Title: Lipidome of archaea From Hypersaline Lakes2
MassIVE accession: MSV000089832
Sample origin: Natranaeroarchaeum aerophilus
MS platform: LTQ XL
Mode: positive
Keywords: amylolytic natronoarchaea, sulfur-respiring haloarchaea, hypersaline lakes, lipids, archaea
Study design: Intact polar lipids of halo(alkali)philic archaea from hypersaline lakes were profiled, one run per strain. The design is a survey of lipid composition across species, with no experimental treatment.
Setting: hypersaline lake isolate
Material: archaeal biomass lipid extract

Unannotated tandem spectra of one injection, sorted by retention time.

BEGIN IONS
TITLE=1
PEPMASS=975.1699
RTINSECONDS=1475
384.9801 999
341.0637 608
723.1149 598
931.1887 587
887.2285 453
397.0107 403
353.1743 388
441.0562 383
529.0734 349
309.0331 348
617.2442 311
485.0720 276
573.1417 270
220.9906 260
265.0494 231
932.1724 210
888.3326 203
843.3019 199
END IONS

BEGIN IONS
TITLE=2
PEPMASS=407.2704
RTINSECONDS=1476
360.2043 999
361.2004 229
362.3256 25
END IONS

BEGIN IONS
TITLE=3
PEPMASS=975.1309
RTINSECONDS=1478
385.0511 999
887.2522 734
723.0748 703
309.0447 698
931.2233 561
341.1276 548
572.9710 513
353.0971 497
265.0515 415
397.0485 408
484.9526 401
932.2162 381
441.1299 368
529.1406 346
843.0435 286
221.0136 272
956.9178 245
649.0787 241
END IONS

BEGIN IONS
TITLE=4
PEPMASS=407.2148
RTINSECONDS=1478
360.1227 999
361.1523 276
362.2318 36
END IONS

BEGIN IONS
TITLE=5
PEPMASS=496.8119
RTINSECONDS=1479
362.1752 999
370.7561 801
488.2550 400
355.7244 192
221.1879 185
264.9921 117
385.0967 117
133.0730 109
243.0190 99
377.7567 90
177.0234 88
198.9328 88
363.0533 82
341.1188 73
476.2135 51
352.9522 46
459.1667 43
317.9897 41
END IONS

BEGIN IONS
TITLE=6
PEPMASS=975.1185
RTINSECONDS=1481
385.0209 999
723.1044 568
397.0342 529
931.3143 522
485.1118 453
340.9728 449
308.9821 439
887.1875 419
353.0660 360
265.0114 324
529.0909 258
932.3057 216
778.3478 210
572.9916 187
616.9540 171
441.0532 170
635.1783 150
221.0401 149
END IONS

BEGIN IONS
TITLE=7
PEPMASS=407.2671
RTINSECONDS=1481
360.2132 999
361.1601 221
362.2180 28
END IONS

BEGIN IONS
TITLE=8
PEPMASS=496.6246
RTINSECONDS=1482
362.1853 999
488.0963 338
371.2269 195
488.7859 193
355.7458 183
221.1642 178
264.9633 112
385.0656 103
133.0340 98
242.9695 95
177.0444 89
199.0770 88
341.0445 79
474.7504 77
452.8006 74
399.7645 68
475.9481 59
333.6556 49
END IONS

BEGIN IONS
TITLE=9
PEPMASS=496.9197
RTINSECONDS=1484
362.1724 999
370.7245 699
488.2391 468
355.7253 200
220.9998 195
385.0128 110
133.0506 110
265.1227 95
333.8333 89
341.0932 88
377.7320 78
177.0452 77
243.1674 77
476.0775 67
363.2766 50
452.7404 48
199.0811 41
353.0159 39
END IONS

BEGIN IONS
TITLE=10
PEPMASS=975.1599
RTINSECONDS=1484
341.1440 999
384.9847 976
723.1219 962
931.2151 718
309.1118 664
353.0165 661
441.0363 645
397.1165 624
887.0750 613
887.9753 571
485.0244 567
264.9826 500
932.1447 416
778.4591 390
528.9738 387
843.2202 329
573.1219 326
561.0530 273
END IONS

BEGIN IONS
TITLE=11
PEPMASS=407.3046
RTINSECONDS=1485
360.1467 999
361.1756 248
362.1752 31
END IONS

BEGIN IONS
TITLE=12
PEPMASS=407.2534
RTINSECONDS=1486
360.1559 999
361.2068 261
362.2185 33
END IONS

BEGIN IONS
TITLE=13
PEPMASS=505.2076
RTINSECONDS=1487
496.7231 999
497.3370 562
424.1347 297
276.9986 103
425.2375 60
248.9840 43
278.0779 39
384.0460 35
487.0539 31
488.2603 24
370.7976 24
498.3334 24
END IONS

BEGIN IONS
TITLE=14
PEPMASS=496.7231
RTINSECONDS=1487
362.2464 999
370.6655 785
488.2592 470
221.0446 227
177.0911 125
264.8800 111
385.0313 100
341.0330 94
133.0039 92
243.0553 86
199.0806 81
475.4485 78
356.1935 76
333.6569 68
352.9258 59
377.6945 53
489.3923 53
452.7715 49
END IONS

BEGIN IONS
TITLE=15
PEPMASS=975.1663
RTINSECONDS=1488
723.0635 999
385.0947 879
397.0097 659
341.0587 657
887.1245 652
441.0620 488
931.2612 484
353.1151 460
309.0263 427
265.0324 423
485.0938 388
529.0852 336
573.0695 328
932.3379 322
221.0806 275
972.4954 261
724.1577 257
888.3289 223
END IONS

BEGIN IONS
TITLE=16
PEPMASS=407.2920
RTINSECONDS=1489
360.1696 999
361.2299 273
362.1642 22
END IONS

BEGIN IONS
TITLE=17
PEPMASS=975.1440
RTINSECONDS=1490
341.0654 999
385.0688 979
931.2783 762
309.0045 722
353.1490 674
264.9987 621
396.9885 611
887.1169 519
723.0283 500
972.4035 484
778.4139 412
528.9467 409
441.2003 384
956.7972 384
386.0756 361
485.0096 353
221.0112 297
868.8088 270
END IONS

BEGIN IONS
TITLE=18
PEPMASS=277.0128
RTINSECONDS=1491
217.0325 999
215.1100 107
259.0154 87
179.1865 71
199.2130 62
END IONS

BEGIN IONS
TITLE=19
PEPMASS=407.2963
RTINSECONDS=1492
360.1767 999
361.1109 260
362.2397 39
END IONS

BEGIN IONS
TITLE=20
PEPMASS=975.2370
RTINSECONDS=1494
385.0635 999
341.0627 916
887.3604 774
931.1157 743
723.1955 642
397.1127 615
529.1736 615
353.0369 563
485.0164 469
309.0641 462
221.1261 444
441.0811 416
693.0079 363
888.2714 351
799.1655 344
617.1584 285
955.1291 270
573.0496 251
END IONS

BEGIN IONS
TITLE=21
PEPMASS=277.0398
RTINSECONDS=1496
217.0190 999
259.1451 252
192.0139 111
198.8382 101
109.1467 75
217.9109 52
230.7690 26
END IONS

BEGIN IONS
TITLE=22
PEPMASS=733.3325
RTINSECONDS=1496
453.1004 999
357.1655 861
339.1777 321
454.1492 206
358.1760 183
435.1761 144
378.1623 138
355.0414 119
406.1979 114
634.9385 108
350.2406 106
731.2559 102
329.0881 78
330.1377 76
173.0387 76
714.5815 64
591.3498 63
715.3613 55
END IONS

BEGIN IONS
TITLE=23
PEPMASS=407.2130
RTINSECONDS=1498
360.1900 999
361.1421 221
362.1411 36
END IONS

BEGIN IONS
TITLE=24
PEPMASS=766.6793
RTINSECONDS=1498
383.9764 999
747.6796 462
338.2476 416
576.2527 292
748.8626 97
577.3060 93
575.4731 88
746.4039 76
406.2012 61
382.0903 35
764.2614 32
730.8986 24
749.9780 22
END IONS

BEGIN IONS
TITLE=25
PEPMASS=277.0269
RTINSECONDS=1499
217.0988 999
232.8495 103
258.8973 84
214.9204 58
199.0607 44
219.9692 42
235.9361 32
235.1979 25
205.0914 21
257.0383 21
END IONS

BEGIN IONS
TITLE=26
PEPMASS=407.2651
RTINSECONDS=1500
360.2334 999
361.1512 212
362.0831 36
405.1597 21
END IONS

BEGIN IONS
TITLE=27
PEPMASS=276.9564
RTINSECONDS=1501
216.9481 999
199.1239 291
258.9021 130
163.1701 34
138.9970 29
205.1164 24
END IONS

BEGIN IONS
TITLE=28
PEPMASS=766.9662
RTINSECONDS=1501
383.9979 999
338.2933 449
747.8031 137
576.3635 92
748.8290 50
765.2506 46
577.3940 26
406.1610 23
END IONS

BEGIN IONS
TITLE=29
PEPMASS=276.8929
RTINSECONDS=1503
217.0036 999
198.8677 217
259.2178 99
94.9742 74
215.0839 42
235.1468 41
161.0584 32
END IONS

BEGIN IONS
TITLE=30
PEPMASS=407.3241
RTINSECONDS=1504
360.2021 999
361.1960 249
362.2081 35
END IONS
